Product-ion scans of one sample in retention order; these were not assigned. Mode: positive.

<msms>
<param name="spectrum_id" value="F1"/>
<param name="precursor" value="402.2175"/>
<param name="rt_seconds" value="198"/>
<Mz>89.059 103.037 133.084 166.090 177.114 188.103 243.154 283.176 384.238 395.229</Mz>
<abundance>100.0 36.5 61.5 72.3 33.3 26.5 21.5 30.6 37.4 47.6</abundance>
</msms>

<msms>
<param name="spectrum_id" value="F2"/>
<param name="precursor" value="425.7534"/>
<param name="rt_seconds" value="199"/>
<Mz>89.059 133.085 144.077 166.090 177.111 188.104 210.117 254.142 417.242 417.744</Mz>
<abundance>89.8 100.0 32.3 46.6 49.2 56.3 40.8 27.6 92.8 27.4</abundance>
</msms>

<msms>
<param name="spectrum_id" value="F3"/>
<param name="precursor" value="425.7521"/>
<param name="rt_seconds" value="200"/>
<Mz>89.059 133.085 144.077 166.090 177.112 188.103 210.114 232.128 254.144 417.239</Mz>
<abundance>100.0 84.6 50.7 49.1 46.4 73.4 35.7 52.8 43.2 80.3</abundance>
</msms>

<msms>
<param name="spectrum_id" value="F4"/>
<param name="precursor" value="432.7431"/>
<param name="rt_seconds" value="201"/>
<Mz>87.041 103.041 133.085 144.079 166.092 173.079 177.106 276.153 283.172 424.235</Mz>
<abundance>80.7 65.1 87.1 56.9 73.4 59.6 82.5 45.9 51.3 100.0</abundance>
</msms>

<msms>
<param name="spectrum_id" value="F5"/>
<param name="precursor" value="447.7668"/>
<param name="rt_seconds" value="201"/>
<Mz>89.059 133.084 166.090 177.112 188.104 210.116 221.137 232.132 439.256 439.754</Mz>
<abundance>100.0 73.3 56.9 50.1 54.3 37.7 24.5 27.6 44.2 19.7</abundance>
</msms>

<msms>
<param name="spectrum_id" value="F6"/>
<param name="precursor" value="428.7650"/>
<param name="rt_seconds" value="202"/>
<Mz>80.054 89.059 102.068 124.080 133.085 146.091 155.099 177.113 178.114 199.129</Mz>
<abundance>15.0 100.0 38.2 25.6 90.4 14.1 59.4 68.1 14.1 15.6</abundance>
</msms>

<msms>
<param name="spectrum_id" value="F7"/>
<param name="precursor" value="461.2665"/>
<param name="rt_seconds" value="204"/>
<Mz>89.059 133.085 155.099 166.090 177.111 188.103 199.125 210.117 221.138 265.163</Mz>
<abundance>84.6 100.0 17.4 35.2 65.9 27.7 15.3 16.7 25.3 13.9</abundance>
</msms>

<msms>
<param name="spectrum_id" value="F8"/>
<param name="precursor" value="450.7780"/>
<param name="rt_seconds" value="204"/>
<Mz>80.055 89.059 102.067 124.080 133.085 155.099 177.113 199.126 221.135 243.152</Mz>
<abundance>14.8 91.4 23.2 18.9 100.0 29.0 62.8 24.7 24.3 9.1</abundance>
</msms>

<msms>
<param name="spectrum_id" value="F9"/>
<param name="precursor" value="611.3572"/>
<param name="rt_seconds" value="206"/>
<Mz>89.059 133.085 195.124 199.097 221.131 283.173 327.201 367.209 371.228 608.310</Mz>
<abundance>52.8 100.0 33.0 22.8 28.1 28.5 23.6 29.6 34.1 36.3</abundance>
</msms>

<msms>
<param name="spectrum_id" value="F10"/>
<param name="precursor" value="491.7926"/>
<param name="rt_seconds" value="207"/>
<Mz>89.059 133.085 144.077 166.091 177.112 188.103 210.116 480.806 483.281 483.777</Mz>
<abundance>100.0 92.6 36.1 39.2 77.7 47.7 45.3 28.7 78.1 46.2</abundance>
</msms>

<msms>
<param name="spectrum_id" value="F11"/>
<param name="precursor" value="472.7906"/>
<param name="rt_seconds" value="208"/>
<Mz>80.054 89.059 102.067 133.085 146.094 155.097 177.113 199.126 221.136 229.155</Mz>
<abundance>21.1 100.0 19.4 94.6 16.6 26.7 60.2 15.7 15.2 14.5</abundance>
</msms>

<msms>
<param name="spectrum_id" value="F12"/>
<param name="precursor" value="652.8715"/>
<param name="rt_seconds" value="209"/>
<Mz>89.059 133.085 177.116 265.168 305.156 525.288 642.392 642.894 644.362 644.857</Mz>
<abundance>79.6 100.0 31.2 32.0 33.8 30.7 30.3 27.7 82.7 35.5</abundance>
</msms>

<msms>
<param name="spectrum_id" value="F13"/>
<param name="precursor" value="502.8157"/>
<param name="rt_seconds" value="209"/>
<Mz>89.060 133.084 155.099 166.089 177.112 188.104 199.125 202.070 221.138 501.265</Mz>
<abundance>100.0 70.8 12.9 16.8 36.1 11.5 11.5 10.8 21.2 14.8</abundance>
</msms>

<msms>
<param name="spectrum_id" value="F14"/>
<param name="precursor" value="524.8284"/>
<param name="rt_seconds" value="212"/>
<Mz>87.043 89.059 133.085 144.078 166.090 177.111 188.103 199.126 221.136 523.276</Mz>
<abundance>16.2 79.9 100.0 17.2 35.7 79.1 31.0 20.3 37.7 32.4</abundance>
</msms>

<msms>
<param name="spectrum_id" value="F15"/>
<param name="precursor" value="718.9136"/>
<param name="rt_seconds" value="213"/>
<Mz>89.060 133.087 177.109 481.259 707.921 708.428 710.409 710.904 711.410 716.939</Mz>
<abundance>91.8 97.5 27.4 35.3 24.1 56.4 100.0 78.1 27.9 23.3</abundance>
</msms>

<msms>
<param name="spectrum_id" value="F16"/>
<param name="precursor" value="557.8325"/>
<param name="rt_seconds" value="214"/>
<Mz>89.059 133.086 166.091 177.112 188.105 232.131 254.143 549.320 549.819 557.830</Mz>
<abundance>68.2 91.7 31.1 49.5 24.5 30.5 33.7 100.0 35.2 98.4</abundance>
</msms>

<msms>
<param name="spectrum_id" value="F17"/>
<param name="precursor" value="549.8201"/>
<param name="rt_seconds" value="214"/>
<Mz>89.059 133.085 144.078 166.089 177.110 188.105 210.118 221.140 232.128 254.148</Mz>
<abundance>96.9 100.0 14.9 21.8 39.9 15.6 26.5 28.6 22.7 20.9</abundance>
</msms>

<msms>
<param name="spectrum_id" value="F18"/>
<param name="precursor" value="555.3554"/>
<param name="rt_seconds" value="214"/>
<Mz>89.059 133.085 177.112 232.132 546.848 547.840 549.317 553.300 553.805 555.351</Mz>
<abundance>69.0 100.0 53.2 26.7 55.7 29.0 58.2 34.8 24.3 35.1</abundance>
</msms>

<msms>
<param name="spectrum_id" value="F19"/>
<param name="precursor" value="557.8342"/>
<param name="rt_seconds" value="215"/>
<Mz>89.060 133.085 155.102 177.112 188.102 199.126 221.140 549.320 549.819 557.830</Mz>
<abundance>92.2 89.6 15.0 100.0 22.3 24.2 24.2 31.9 24.1 45.6</abundance>
</msms>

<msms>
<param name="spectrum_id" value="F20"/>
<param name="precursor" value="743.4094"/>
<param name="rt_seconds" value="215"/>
<Mz>89.059 133.088 525.293 732.426 732.913 733.411 740.398 740.903 741.422 743.409</Mz>
<abundance>29.7 28.5 11.6 20.5 18.7 14.3 17.1 27.5 24.9 100.0</abundance>
</msms>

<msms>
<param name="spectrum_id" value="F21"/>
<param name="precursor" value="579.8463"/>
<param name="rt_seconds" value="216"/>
<Mz>89.058 133.085 177.113 210.118 254.141 568.853 569.356 571.332 571.839 579.841</Mz>
<abundance>86.7 100.0 83.2 29.4 29.2 33.8 36.4 57.6 64.4 58.3</abundance>
</msms>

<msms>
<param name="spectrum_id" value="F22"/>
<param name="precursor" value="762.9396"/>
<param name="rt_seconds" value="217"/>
<Mz>89.059 133.087 177.111 221.136 375.200 754.438 754.941 755.432 760.463 762.943</Mz>
<abundance>50.9 44.0 48.2 28.1 27.9 38.0 33.8 32.9 39.8 100.0</abundance>
</msms>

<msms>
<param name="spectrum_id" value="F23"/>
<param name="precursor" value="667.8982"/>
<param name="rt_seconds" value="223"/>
<Mz>89.059 133.085 144.077 656.911 657.407 659.386 659.890 665.420 665.927 667.895</Mz>
<abundance>40.2 44.7 13.7 19.1 22.2 25.4 19.3 26.3 28.6 100.0</abundance>
</msms>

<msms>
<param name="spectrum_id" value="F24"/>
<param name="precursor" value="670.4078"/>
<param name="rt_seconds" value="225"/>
<Mz>89.060 102.069 117.090 133.085 177.113 199.127 221.139 243.152 667.898 668.407</Mz>
<abundance>100.0 16.8 17.0 79.7 75.6 34.3 53.1 33.9 41.5 32.9</abundance>
</msms>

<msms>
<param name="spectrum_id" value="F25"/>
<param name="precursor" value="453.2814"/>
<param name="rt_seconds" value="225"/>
<Mz>80.055 89.059 124.080 133.085 144.078 155.098 166.089 177.113 188.106 221.139</Mz>
<abundance>19.3 69.5 32.3 100.0 26.0 26.4 22.0 36.8 13.2 20.3</abundance>
</msms>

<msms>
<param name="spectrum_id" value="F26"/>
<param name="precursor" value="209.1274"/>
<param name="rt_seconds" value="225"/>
<Mz>105.067 120.042 120.084 121.035 152.009 163.113 164.069 168.075 197.056 209.127</Mz>
<abundance>5.6 86.0 8.9 4.7 5.6 12.0 64.8 12.2 8.2 100.0</abundance>
</msms>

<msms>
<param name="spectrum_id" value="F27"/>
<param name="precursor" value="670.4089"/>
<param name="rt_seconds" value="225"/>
<Mz>87.044 89.058 133.087 177.113 178.114 243.151 265.166 659.383 667.893 668.409</Mz>
<abundance>31.2 75.6 100.0 79.0 19.4 26.5 23.6 20.7 20.7 30.7</abundance>
</msms>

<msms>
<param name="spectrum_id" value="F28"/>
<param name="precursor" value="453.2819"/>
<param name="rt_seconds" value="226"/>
<Mz>89.059 124.079 133.084 155.099 166.087 168.104 177.110 188.102 215.127 221.136</Mz>
<abundance>70.9 35.3 100.0 34.4 24.5 14.7 30.5 14.9 29.6 21.9</abundance>
</msms>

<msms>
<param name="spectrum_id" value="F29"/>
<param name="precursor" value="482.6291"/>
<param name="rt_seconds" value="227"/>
<Mz>87.042 89.059 102.067 124.080 133.084 166.091 177.113 210.116 221.140 265.175</Mz>
<abundance>16.1 75.1 19.9 15.7 100.0 17.1 42.8 14.6 13.1 15.3</abundance>
</msms>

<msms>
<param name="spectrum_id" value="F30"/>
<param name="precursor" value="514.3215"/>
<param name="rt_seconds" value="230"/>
<Mz>89.059 124.081 133.087 166.091 177.111 188.102 215.127 221.137 497.292 514.320</Mz>
<abundance>86.4 33.4 98.2 32.2 92.2 30.9 100.0 27.6 32.8 27.4</abundance>
</msms>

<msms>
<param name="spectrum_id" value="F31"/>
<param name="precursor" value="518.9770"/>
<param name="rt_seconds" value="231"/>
<Mz>80.055 89.060 124.080 133.085 155.097 166.086 177.113 188.104 221.116 221.139</Mz>
<abundance>15.5 100.0 26.0 98.8 23.4 17.2 71.7 18.0 14.9 17.2</abundance>
</msms>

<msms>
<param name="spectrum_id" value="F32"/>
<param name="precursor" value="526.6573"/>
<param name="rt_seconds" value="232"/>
<Mz>80.056 87.043 89.059 102.067 133.087 144.078 166.093 177.113 188.105 215.129</Mz>
<abundance>24.2 27.0 87.4 41.1 100.0 25.8 31.6 75.1 26.6 21.3</abundance>
</msms>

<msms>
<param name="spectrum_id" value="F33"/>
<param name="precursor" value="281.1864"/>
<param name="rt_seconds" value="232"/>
<Mz>88.074 176.106 207.143 220.134 221.079 221.138 223.014 236.176 259.055 281.188</Mz>
<abundance>23.2 34.6 4.5 100.0 5.3 17.1 5.0 4.6 4.3 15.4</abundance>
</msms>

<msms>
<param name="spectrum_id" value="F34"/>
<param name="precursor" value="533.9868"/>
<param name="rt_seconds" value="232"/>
<Mz>89.059 133.085 144.078 168.106 177.111 188.103 199.128 210.117 221.139 232.130</Mz>
<abundance>67.3 100.0 35.6 19.8 52.1 49.4 16.7 21.3 18.5 27.5</abundance>
</msms>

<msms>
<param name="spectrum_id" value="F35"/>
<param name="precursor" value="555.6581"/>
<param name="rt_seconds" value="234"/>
<Mz>89.058 133.085 144.075 177.113 188.104 199.122 210.117 215.130 221.138 541.331</Mz>
<abundance>100.0 94.4 25.3 71.1 25.2 31.3 26.2 60.2 27.9 31.0</abundance>
</msms>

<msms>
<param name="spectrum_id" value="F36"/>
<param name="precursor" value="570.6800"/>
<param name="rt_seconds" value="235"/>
<Mz>87.045 89.060 133.085 155.103 166.090 177.111 199.125 210.112 221.142 232.130</Mz>
<abundance>39.7 100.0 90.2 31.4 25.5 52.1 41.6 27.9 32.8 34.0</abundance>
</msms>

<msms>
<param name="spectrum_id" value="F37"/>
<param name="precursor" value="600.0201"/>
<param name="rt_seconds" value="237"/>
<Mz>89.059 133.084 166.091 177.111 199.129 210.118 215.127 221.140 597.311 600.025</Mz>
<abundance>80.4 100.0 38.1 50.0 22.6 25.6 79.4 37.5 23.2 50.9</abundance>
</msms>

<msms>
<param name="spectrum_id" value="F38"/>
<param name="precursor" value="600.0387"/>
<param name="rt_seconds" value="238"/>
<Mz>89.058 102.065 133.084 155.098 177.111 188.103 210.120 215.125 221.139 232.133</Mz>
<abundance>70.5 22.7 100.0 21.0 82.4 21.6 20.1 19.7 37.0 20.3</abundance>
</msms>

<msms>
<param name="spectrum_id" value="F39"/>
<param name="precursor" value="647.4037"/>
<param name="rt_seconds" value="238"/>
<Mz>89.062 133.083 177.109 197.117 215.127 216.124 303.177 347.208 629.371 647.400</Mz>
<abundance>7.2 9.4 6.3 9.4 100.0 8.2 9.4 6.8 16.3 27.8</abundance>
</msms>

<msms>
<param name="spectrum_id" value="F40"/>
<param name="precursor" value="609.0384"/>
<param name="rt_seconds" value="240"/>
<Mz>87.046 89.058 124.081 133.083 177.112 180.101 190.119 199.128 303.172 461.211</Mz>
<abundance>22.3 69.2 36.3 100.0 90.7 34.9 21.7 17.3 62.1 19.2</abundance>
</msms>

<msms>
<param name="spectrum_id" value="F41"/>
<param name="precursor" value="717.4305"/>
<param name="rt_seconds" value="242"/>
<Mz>89.059 133.084 215.127 259.153 302.893 345.843 391.240 524.320 699.418 717.427</Mz>
<abundance>16.3 20.4 100.0 15.6 8.8 10.1 8.8 11.2 17.1 9.7</abundance>
</msms>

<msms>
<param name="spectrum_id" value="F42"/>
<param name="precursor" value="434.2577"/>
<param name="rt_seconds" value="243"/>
<Mz>81.070 121.102 293.212 316.154 398.233 399.288 414.230 416.245 432.241 434.260</Mz>
<abundance>10.7 9.2 18.6 15.9 9.8 12.3 28.7 40.6 30.6 100.0</abundance>
</msms>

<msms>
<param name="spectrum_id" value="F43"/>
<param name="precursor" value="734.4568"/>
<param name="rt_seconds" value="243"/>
<Mz>133.085 215.126 241.148 259.151 303.179 429.162 483.193 505.285 591.519 734.451</Mz>
<abundance>23.9 93.5 30.4 43.0 20.9 17.4 19.1 15.6 17.0 100.0</abundance>
</msms>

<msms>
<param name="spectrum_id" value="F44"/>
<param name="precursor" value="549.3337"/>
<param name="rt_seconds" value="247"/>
<Mz>80.055 87.047 89.059 133.088 168.105 221.135 243.154 547.263 547.308 549.338</Mz>
<abundance>20.4 19.0 73.9 50.7 27.2 30.9 26.1 21.3 100.0 21.5</abundance>
</msms>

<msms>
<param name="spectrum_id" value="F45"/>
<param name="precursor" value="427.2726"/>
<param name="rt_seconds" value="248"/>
<Mz>89.059 135.116 163.110 181.120 365.153 407.273 425.176 425.226 425.297 427.267</Mz>
<abundance>12.0 14.9 18.3 15.2 16.0 14.4 69.1 34.0 30.6 100.0</abundance>
</msms>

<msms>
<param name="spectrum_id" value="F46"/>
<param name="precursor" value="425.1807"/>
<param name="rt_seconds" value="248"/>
<Mz>133.070 172.132 221.137 237.121 301.192 365.150 371.259 407.283 423.238 425.176</Mz>
<abundance>12.6 11.6 13.3 13.0 11.6 13.0 13.3 14.7 11.9 100.0</abundance>
</msms>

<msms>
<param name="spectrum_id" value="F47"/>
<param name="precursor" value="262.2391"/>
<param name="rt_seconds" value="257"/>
<Mz>159.079 208.105 214.213 226.125 238.111 239.085 248.120 248.753 249.118 262.238</Mz>
<abundance>5.7 6.5 19.7 6.9 5.3 5.7 19.3 8.1 6.7 100.0</abundance>
</msms>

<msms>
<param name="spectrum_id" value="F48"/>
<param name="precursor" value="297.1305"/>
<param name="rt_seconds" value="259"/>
<Mz>83.087 95.092 155.107 208.956 212.087 215.106 237.119 295.155 295.209 297.133</Mz>
<abundance>5.6 7.1 6.5 7.1 8.2 6.7 10.0 11.1 10.5 100.0</abundance>
</msms>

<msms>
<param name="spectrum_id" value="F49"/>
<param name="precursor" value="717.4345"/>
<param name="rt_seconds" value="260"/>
<Mz>89.058 157.102 185.132 295.206 296.209 313.215 314.222 341.208 359.224 360.228</Mz>
<abundance>5.8 6.6 6.7 11.6 5.9 21.3 18.2 17.3 100.0 28.3</abundance>
</msms>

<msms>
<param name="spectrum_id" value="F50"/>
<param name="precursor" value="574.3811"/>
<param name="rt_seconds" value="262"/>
<Mz>89.057 143.108 144.111 177.113 190.121 254.148 508.076 557.348 558.356 574.374</Mz>
<abundance>15.6 100.0 12.4 10.6 9.2 9.4 8.5 31.3 10.1 73.3</abundance>
</msms>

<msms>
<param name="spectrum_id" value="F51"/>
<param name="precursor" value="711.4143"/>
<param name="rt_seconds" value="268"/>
<Mz>83.051 117.088 124.078 243.146 265.165 269.003 302.176 694.370 705.914 711.419</Mz>
<abundance>12.0 9.7 12.9 10.7 12.3 10.1 10.4 12.6 10.1 100.0</abundance>
</msms>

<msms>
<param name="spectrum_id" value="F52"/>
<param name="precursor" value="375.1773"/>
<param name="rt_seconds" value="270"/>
<Mz>141.074 181.083 227.146 236.092 238.158 239.104 283.127 303.159 317.082 375.179</Mz>
<abundance>8.4 6.7 6.9 5.7 9.9 6.5 8.4 6.7 8.6 100.0</abundance>
</msms>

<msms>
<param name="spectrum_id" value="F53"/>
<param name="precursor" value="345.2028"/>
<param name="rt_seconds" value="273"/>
<Mz>133.101 163.151 169.113 229.123 245.117 255.129 268.125 310.069 327.189 345.203</Mz>
<abundance>8.2 8.5 7.3 9.8 7.3 7.3 7.3 10.2 7.3 100.0</abundance>
</msms>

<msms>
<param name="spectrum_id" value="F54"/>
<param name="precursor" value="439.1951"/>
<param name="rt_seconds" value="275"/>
<Mz>108.034 177.132 227.165 252.130 259.126 339.146 379.181 437.170 437.243 439.200</Mz>
<abundance>10.0 9.7 11.2 10.3 12.9 9.7 20.1 11.7 11.5 100.0</abundance>
</msms>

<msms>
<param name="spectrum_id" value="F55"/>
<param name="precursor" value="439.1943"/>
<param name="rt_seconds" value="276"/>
<Mz>135.113 139.068 177.126 319.150 379.177 423.326 425.228 428.232 436.153 439.197</Mz>
<abundance>9.3 8.7 11.4 16.0 16.9 10.2 12.5 9.0 12.5 100.0</abundance>
</msms>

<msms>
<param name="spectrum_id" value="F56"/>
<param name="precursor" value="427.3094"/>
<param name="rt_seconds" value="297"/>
<Mz>171.138 172.142 409.281</Mz>
<abundance>100.0 9.2 14.6</abundance>
</msms>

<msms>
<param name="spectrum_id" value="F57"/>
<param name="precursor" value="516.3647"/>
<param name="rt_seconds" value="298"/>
<Mz>89.059 133.086 171.138 172.142 497.332 498.335 514.358</Mz>
<abundance>4.2 4.2 100.0 11.1 16.4 3.6 24.2</abundance>
</msms>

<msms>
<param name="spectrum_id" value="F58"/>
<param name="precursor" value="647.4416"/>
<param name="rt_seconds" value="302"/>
<Mz>89.059 133.085 171.138 172.141 629.411 630.415 647.440</Mz>
<abundance>7.3 8.6 100.0 8.2 14.9 7.2 24.8</abundance>
</msms>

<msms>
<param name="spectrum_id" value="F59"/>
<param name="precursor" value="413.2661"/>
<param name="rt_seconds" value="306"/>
<Mz>123.119 128.898 171.141 206.000 363.207 377.164 391.145 411.198 411.233 413.267</Mz>
<abundance>4.6 5.7 6.7 4.6 4.6 5.9 5.4 7.4 7.0 100.0</abundance>
</msms>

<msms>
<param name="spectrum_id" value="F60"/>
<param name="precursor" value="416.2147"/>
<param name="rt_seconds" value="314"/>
<Mz>115.052 119.084 119.120 120.088 135.080 175.108 197.036 221.163 409.154 414.249</Mz>
<abundance>4.9 100.0 4.0 15.1 10.6 4.9 3.5 4.1 4.2 3.9</abundance>
</msms>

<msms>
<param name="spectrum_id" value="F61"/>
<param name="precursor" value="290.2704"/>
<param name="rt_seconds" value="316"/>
<Mz>118.086 131.084 161.137 202.120 210.221 224.202 242.248 243.243 272.274 290.268</Mz>
<abundance>2.6 2.6 3.0 2.7 2.9 2.3 20.1 2.8 4.0 100.0</abundance>
</msms>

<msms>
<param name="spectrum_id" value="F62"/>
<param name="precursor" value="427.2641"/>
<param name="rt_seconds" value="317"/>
<Mz>149.094 211.211 216.062 254.245 285.243 286.244 365.207 382.334 408.251 427.260</Mz>
<abundance>3.5 3.3 6.4 8.8 100.0 21.7 12.0 3.2 9.9 9.9</abundance>
</msms>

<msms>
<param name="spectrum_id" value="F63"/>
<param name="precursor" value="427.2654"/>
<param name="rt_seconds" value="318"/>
<Mz>144.097 149.093 254.243 280.260 285.242 286.245 365.204 382.335 408.254 427.271</Mz>
<abundance>5.9 11.4 14.4 6.1 100.0 32.3 14.8 8.3 13.4 8.9</abundance>
</msms>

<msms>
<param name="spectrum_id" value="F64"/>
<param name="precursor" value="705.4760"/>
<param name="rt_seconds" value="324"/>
<Mz>135.116 275.199 339.271 355.264 357.279 358.283 373.269 374.269 563.501 703.427</Mz>
<abundance>10.6 9.8 10.0 25.5 100.0 35.4 23.4 11.2 13.4 18.3</abundance>
</msms>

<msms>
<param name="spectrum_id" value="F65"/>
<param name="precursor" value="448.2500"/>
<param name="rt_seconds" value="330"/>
<Mz>132.013 151.072 218.151 224.970 419.184 421.129 437.181 438.182 446.254 448.253</Mz>
<abundance>28.8 11.3 11.0 10.7 20.3 11.9 11.3 13.6 19.8 100.0</abundance>
</msms>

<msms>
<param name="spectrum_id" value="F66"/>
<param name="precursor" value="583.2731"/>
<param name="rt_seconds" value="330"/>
<Mz>145.103 201.169 401.228 403.205 461.251 463.228 521.270 523.248 581.296 583.276</Mz>
<abundance>7.5 11.8 7.8 8.0 12.1 21.0 19.9 19.3 100.0 81.3</abundance>
</msms>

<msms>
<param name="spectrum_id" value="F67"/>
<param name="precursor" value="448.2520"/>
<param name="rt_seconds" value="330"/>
<Mz>132.011 145.101 311.268 329.229 349.102 388.230 401.167 419.183 437.190 448.250</Mz>
<abundance>16.2 9.3 17.5 8.4 11.6 16.0 16.4 15.7 8.6 100.0</abundance>
</msms>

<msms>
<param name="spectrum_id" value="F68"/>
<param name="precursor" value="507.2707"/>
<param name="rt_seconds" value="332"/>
<Mz>179.066 195.004 227.201 308.204 313.274 405.194 407.340 429.319 430.317 507.273</Mz>
<abundance>10.2 14.8 11.3 11.1 13.4 10.0 10.2 18.5 14.1 100.0</abundance>
</msms>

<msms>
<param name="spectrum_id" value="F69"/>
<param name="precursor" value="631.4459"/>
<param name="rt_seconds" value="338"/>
<Mz>89.059 133.086 199.169 200.172 613.416 614.418 631.447</Mz>
<abundance>5.4 4.7 100.0 13.7 12.5 4.3 17.1</abundance>
</msms>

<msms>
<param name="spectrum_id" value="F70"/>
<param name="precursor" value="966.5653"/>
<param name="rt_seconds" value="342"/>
<Mz>89.061 133.083 161.117 864.616 865.620 869.585 870.591 871.593 891.637 949.542</Mz>
<abundance>6.7 7.0 3.4 3.4 5.8 100.0 41.3 21.1 6.8 6.2</abundance>
</msms>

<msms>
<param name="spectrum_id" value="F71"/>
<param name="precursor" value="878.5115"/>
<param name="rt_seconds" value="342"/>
<Mz>89.060 131.089 337.213 777.562 781.527 782.533 783.528 803.575 861.493</Mz>
<abundance>4.2 3.1 5.4 5.3 100.0 46.6 10.7 6.6 3.6</abundance>
</msms>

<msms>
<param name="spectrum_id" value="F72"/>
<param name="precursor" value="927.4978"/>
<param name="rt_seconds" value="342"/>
<Mz>89.059 177.112 807.550 825.554 826.563 827.551 827.600 847.601 848.617 927.493</Mz>
<abundance>15.2 7.2 7.0 11.6 51.6 23.4 9.5 25.2 12.0 100.0</abundance>
</msms>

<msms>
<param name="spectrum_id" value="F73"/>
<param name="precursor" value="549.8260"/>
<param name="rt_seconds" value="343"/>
<Mz>80.055 89.060 133.087 221.140 507.865 509.852 510.353 512.327 512.828 547.342</Mz>
<abundance>26.2 54.1 40.4 27.6 32.8 52.6 52.3 89.3 60.2 100.0</abundance>
</msms>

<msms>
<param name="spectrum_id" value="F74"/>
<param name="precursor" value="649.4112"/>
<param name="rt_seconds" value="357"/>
<Mz>147.065 597.903 598.408 600.385 600.888 601.376 646.379 646.432 647.426 649.419</Mz>
<abundance>6.0 6.0 8.2 26.1 8.6 13.4 11.0 10.9 9.2 100.0</abundance>
</msms>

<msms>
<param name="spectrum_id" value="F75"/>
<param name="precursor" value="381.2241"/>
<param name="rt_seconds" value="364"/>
<Mz>107.071 172.013 189.161 240.992 258.146 281.962 321.199 322.206 341.215 381.221</Mz>
<abundance>3.2 3.1 3.1 3.8 4.1 3.1 20.3 4.7 6.0 100.0</abundance>
</msms>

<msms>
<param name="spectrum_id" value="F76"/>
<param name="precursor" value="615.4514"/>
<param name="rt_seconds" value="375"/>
<Mz>89.059 133.086 177.112 227.201 228.204 597.421 598.424 615.451</Mz>
<abundance>4.8 6.3 3.4 100.0 15.4 17.3 5.6 21.3</abundance>
</msms>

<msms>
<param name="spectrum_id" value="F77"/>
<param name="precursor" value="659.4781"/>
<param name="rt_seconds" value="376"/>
<Mz>89.059 133.086 227.201 228.204 641.448 642.451 659.478</Mz>
<abundance>5.0 6.9 100.0 17.1 12.2 4.1 19.4</abundance>
</msms>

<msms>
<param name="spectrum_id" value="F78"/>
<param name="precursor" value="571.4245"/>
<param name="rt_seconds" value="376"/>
<Mz>89.059 133.085 227.201 228.204 553.395 554.398 571.423</Mz>
<abundance>3.9 4.3 100.0 16.7 14.9 4.5 9.0</abundance>
</msms>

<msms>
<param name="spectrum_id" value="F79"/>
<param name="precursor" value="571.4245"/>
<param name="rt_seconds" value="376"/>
<Mz>89.059 133.085 177.112 227.200 228.204 553.395 554.398 571.425</Mz>
<abundance>3.5 5.2 3.2 100.0 16.5 22.0 6.8 14.0</abundance>
</msms>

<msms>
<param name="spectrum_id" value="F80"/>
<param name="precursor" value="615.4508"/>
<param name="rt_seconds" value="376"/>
<Mz>89.059 133.085 227.200 228.204 597.422 598.424 615.451</Mz>
<abundance>4.4 4.9 100.0 16.7 12.5 4.4 14.1</abundance>
</msms>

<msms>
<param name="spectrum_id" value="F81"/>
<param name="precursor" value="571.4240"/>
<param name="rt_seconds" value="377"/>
<Mz>89.059 133.085 227.200 228.203 553.395 554.398 571.424</Mz>
<abundance>3.6 3.9 100.0 14.2 13.6 4.0 8.6</abundance>
</msms>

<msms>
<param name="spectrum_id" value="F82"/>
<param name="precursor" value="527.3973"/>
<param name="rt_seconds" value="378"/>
<Mz>133.086 227.200 228.204 509.368 510.371 527.397</Mz>
<abundance>3.2 100.0 15.7 16.8 5.3 5.5</abundance>
</msms>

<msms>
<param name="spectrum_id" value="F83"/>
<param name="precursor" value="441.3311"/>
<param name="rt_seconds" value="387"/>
<Mz>89.058 133.085 165.090 166.093 205.125 227.204 289.246 315.180 316.181 439.266</Mz>
<abundance>7.0 8.9 100.0 17.8 6.0 5.1 4.8 43.7 13.1 10.0</abundance>
</msms>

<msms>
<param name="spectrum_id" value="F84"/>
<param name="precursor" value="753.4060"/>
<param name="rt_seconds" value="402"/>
<Mz>133.085 325.274 590.417 633.367 693.382 749.467 750.458 751.422 751.474 753.403</Mz>
<abundance>9.3 9.5 12.7 10.9 23.6 44.5 30.1 41.6 16.4 100.0</abundance>
</msms>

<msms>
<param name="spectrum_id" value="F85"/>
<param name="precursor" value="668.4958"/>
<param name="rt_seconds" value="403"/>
<Mz>307.263 325.271 487.309 547.327 548.323 605.367 607.347 665.382 666.389 668.499</Mz>
<abundance>43.1 77.0 59.8 80.2 33.1 23.8 70.1 100.0 82.4 92.8</abundance>
</msms>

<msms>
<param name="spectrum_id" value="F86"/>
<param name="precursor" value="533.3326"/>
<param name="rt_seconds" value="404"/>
<Mz>89.060 133.087 177.112 219.125 221.128 255.232 256.236 531.354 531.385 533.333</Mz>
<abundance>3.6 4.5 5.1 4.5 4.5 62.5 8.2 17.3 34.9 100.0</abundance>
</msms>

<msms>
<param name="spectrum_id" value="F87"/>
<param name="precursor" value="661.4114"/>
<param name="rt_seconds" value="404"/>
<Mz>88.047 133.089 165.092 171.121 221.137 227.204 285.255 299.262 659.475 661.413</Mz>
<abundance>2.9 9.2 3.2 3.3 3.5 3.8 4.5 3.5 3.8 100.0</abundance>
</msms>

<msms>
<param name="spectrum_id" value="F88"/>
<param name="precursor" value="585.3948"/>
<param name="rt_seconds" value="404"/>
<Mz>121.100 133.086 222.148 227.202 255.230 345.287 522.312 582.330 583.344 585.398</Mz>
<abundance>3.8 5.5 3.1 9.2 5.6 3.2 6.0 19.7 8.1 100.0</abundance>
</msms>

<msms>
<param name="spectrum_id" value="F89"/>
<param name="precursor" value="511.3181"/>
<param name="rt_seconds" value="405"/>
<Mz>89.058 133.085 177.111 210.117 211.204 227.200 228.203 255.231 256.237 511.318</Mz>
<abundance>4.4 6.1 6.0 4.3 5.6 12.6 5.3 72.2 19.2 100.0</abundance>
</msms>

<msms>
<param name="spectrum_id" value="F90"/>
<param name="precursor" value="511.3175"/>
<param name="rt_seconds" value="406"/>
<Mz>133.085 211.208 227.200 255.231 256.235 500.322 508.305 508.839 509.333 511.318</Mz>
<abundance>6.1 2.6 13.7 53.1 13.2 6.5 2.9 2.5 5.1 100.0</abundance>
</msms>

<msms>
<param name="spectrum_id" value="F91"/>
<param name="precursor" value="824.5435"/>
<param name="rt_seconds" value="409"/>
<Mz>255.231 256.235 595.328 820.592 824.543</Mz>
<abundance>2.3 1.6 2.3 2.0 100.0</abundance>
</msms>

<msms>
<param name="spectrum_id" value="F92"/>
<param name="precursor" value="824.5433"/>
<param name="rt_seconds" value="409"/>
<Mz>255.231 256.236 595.330 820.595 824.543</Mz>
<abundance>1.9 2.0 2.7 2.2 100.0</abundance>
</msms>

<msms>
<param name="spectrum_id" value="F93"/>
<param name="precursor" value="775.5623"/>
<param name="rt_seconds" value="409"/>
<Mz>89.059 133.085 255.232 256.235 757.532 775.561</Mz>
<abundance>5.5 7.9 100.0 15.8 5.2 19.8</abundance>
</msms>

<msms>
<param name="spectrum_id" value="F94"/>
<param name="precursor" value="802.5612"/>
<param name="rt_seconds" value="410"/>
<Mz>89.059 133.085 177.112 255.232 256.236 802.559</Mz>
<abundance>5.4 7.8 3.4 100.0 15.9 8.6</abundance>
</msms>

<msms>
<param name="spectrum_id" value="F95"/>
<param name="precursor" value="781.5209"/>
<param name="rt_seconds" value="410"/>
<Mz>779.514 781.520</Mz>
<abundance>100.0 10.1</abundance>
</msms>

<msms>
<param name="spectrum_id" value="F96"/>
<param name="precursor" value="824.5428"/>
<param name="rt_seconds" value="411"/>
<Mz>255.235 256.235 595.328 820.594 824.545</Mz>
<abundance>1.9 1.4 1.8 2.2 100.0</abundance>
</msms>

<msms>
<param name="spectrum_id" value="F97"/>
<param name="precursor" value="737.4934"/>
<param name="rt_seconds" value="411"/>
<Mz>735.488 737.493</Mz>
<abundance>100.0 10.6</abundance>
</msms>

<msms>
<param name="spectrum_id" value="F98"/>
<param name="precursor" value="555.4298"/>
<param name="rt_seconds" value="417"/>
<Mz>133.085 255.232 256.235 537.401 538.403 555.429</Mz>
<abundance>3.2 100.0 19.2 16.6 5.1 6.3</abundance>
</msms>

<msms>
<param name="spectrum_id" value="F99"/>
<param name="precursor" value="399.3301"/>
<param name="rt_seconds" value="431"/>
<Mz>83.084 124.084 161.128 200.115 263.232 265.246 275.136 352.357 385.251 397.257</Mz>
<abundance>98.1 54.7 58.5 56.6 56.6 58.5 79.2 100.0 58.5 52.8</abundance>
</msms>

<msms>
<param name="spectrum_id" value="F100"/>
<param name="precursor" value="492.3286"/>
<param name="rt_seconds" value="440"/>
<Mz>89.059 133.084 171.137 221.141 239.236 283.264 284.270 307.235 490.338 490.387</Mz>
<abundance>6.9 8.5 5.1 4.1 5.7 100.0 12.6 4.6 5.7 29.6</abundance>
</msms>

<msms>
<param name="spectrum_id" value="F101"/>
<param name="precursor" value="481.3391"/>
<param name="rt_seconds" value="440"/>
<Mz>89.059 133.083 155.100 177.110 199.128 283.262 284.268 479.332</Mz>
<abundance>20.7 26.7 3.5 11.2 3.8 100.0 29.3 10.8</abundance>
</msms>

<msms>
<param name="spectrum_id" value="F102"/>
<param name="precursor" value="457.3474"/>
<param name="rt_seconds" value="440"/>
<Mz>89.058 98.916 133.087 151.148 165.092 177.111 283.262 393.318 396.320 457.352</Mz>
<abundance>8.2 4.1 18.2 3.9 6.7 4.3 24.9 4.7 3.9 100.0</abundance>
</msms>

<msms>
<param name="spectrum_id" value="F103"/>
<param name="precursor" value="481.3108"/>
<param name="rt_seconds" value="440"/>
<Mz>87.044 89.059 131.069 133.085 177.111 221.139 239.235 283.263 284.265 481.307</Mz>
<abundance>2.3 13.1 2.3 16.7 9.1 3.7 3.5 65.9 15.3 100.0</abundance>
</msms>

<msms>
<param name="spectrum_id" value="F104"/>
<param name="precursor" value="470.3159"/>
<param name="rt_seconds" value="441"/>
<Mz>83.086 89.058 99.116 133.085 177.111 188.104 239.239 283.263 284.266</Mz>
<abundance>3.1 5.2 4.6 5.1 4.9 5.1 12.0 100.0 27.5</abundance>
</msms>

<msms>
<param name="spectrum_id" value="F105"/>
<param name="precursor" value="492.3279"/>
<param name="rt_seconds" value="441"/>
<Mz>95.085 144.074 166.089 188.102 239.237 255.236 283.263 284.265 285.268 490.400</Mz>
<abundance>4.5 4.5 5.3 4.0 8.2 4.2 100.0 22.1 6.5 10.7</abundance>
</msms>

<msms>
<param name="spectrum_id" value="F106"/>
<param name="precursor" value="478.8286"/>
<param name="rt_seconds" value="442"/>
<Mz>89.059 133.084 155.098 166.090 177.113 221.134 239.240 254.138 283.263 284.268</Mz>
<abundance>17.2 13.5 5.0 5.0 7.0 5.0 8.5 4.6 100.0 10.3</abundance>
</msms>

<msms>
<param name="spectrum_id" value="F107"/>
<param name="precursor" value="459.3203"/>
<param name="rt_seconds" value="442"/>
<Mz>89.060 102.066 133.084 165.092 177.112 239.233 283.263 284.267 309.187 457.346</Mz>
<abundance>13.7 3.7 23.6 4.3 10.4 4.9 100.0 14.0 3.9 4.1</abundance>
</msms>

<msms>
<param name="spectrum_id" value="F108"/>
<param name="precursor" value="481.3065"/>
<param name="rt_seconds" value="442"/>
<Mz>89.059 109.100 133.084 177.114 221.135 239.241 283.262 284.266 479.333 481.307</Mz>
<abundance>4.4 2.1 3.9 3.2 1.1 2.5 29.1 3.4 1.5 100.0</abundance>
</msms>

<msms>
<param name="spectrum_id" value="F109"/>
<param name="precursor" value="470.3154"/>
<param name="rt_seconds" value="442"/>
<Mz>97.101 133.090 166.091 239.241 283.264 284.266 285.272 351.700 352.208 470.315</Mz>
<abundance>5.8 8.8 8.5 11.0 100.0 22.7 3.6 3.8 3.7 7.7</abundance>
</msms>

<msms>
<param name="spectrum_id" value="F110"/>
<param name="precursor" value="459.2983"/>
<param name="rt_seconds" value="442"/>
<Mz>85.099 89.059 131.069 133.085 165.092 177.112 239.233 283.264 284.266 459.293</Mz>
<abundance>5.4 10.3 4.8 16.0 5.2 17.3 6.6 100.0 18.2 89.0</abundance>
</msms>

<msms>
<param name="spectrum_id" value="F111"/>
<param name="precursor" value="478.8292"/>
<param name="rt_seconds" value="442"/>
<Mz>89.059 133.084 165.090 177.113 188.105 221.142 239.240 283.264 284.265 470.323</Mz>
<abundance>14.8 14.9 4.5 4.3 5.9 4.0 12.2 100.0 15.8 4.4</abundance>
</msms>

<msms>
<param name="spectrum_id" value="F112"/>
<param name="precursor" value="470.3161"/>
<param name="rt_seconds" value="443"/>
<Mz>89.057 133.083 239.236 240.239 283.230 283.262 284.272 322.312 373.232 468.333</Mz>
<abundance>19.0 8.5 14.8 10.5 10.9 100.0 15.6 13.6 8.8 10.5</abundance>
</msms>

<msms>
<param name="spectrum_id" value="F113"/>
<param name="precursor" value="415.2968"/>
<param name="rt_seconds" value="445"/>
<Mz>89.058 95.086 109.099 133.083 221.236 240.241 253.249 283.260 284.266 413.316</Mz>
<abundance>80.4 15.8 13.6 10.4 11.4 12.6 10.4 100.0 30.6 11.7</abundance>
</msms>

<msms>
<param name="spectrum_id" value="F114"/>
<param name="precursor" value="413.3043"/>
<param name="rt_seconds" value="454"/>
<Mz>97.066 145.104 161.097 173.125 174.135 199.153 269.188 305.248 411.317 413.307</Mz>
<abundance>15.9 8.3 8.6 8.3 5.6 5.5 11.9 4.3 9.6 100.0</abundance>
</msms>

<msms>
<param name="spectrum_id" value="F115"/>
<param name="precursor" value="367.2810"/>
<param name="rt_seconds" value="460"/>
<Mz>84.082 99.094 107.055 114.091 184.192 199.154 213.162 259.054 365.226 367.282</Mz>
<abundance>8.6 5.2 5.5 6.5 5.8 6.3 8.6 5.2 5.5 100.0</abundance>
</msms>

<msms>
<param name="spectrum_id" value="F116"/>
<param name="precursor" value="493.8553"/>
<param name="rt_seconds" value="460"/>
<Mz>85.100 89.058 133.083 134.092 166.092 177.116 283.263 373.216 477.387 485.331</Mz>
<abundance>61.5 100.0 40.4 21.7 46.6 32.9 97.5 55.9 21.7 85.7</abundance>
</msms>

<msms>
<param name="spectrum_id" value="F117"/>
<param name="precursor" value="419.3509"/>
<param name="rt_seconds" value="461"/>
<Mz>83.083 137.058 138.065 163.075 177.090 178.093 191.105 401.343 402.358 419.348</Mz>
<abundance>6.4 93.9 14.3 25.1 100.0 8.5 37.8 23.0 8.2 27.9</abundance>
</msms>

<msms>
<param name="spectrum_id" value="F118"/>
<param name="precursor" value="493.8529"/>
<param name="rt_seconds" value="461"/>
<Mz>89.060 133.085 175.135 177.113 254.146 322.746 373.718 485.344 485.833 486.340</Mz>
<abundance>67.9 100.0 38.1 51.5 39.6 43.3 39.6 41.0 40.3 34.3</abundance>
</msms>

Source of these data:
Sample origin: Homo sapiens
MS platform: maXis impact HD
Study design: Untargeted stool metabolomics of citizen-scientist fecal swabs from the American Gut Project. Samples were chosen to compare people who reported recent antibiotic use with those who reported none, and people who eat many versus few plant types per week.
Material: stool (fecal swab)
Extract: 90% ethanol-water
Method: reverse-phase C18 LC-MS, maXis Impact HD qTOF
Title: American Gut Phase 1 - Metabolomics
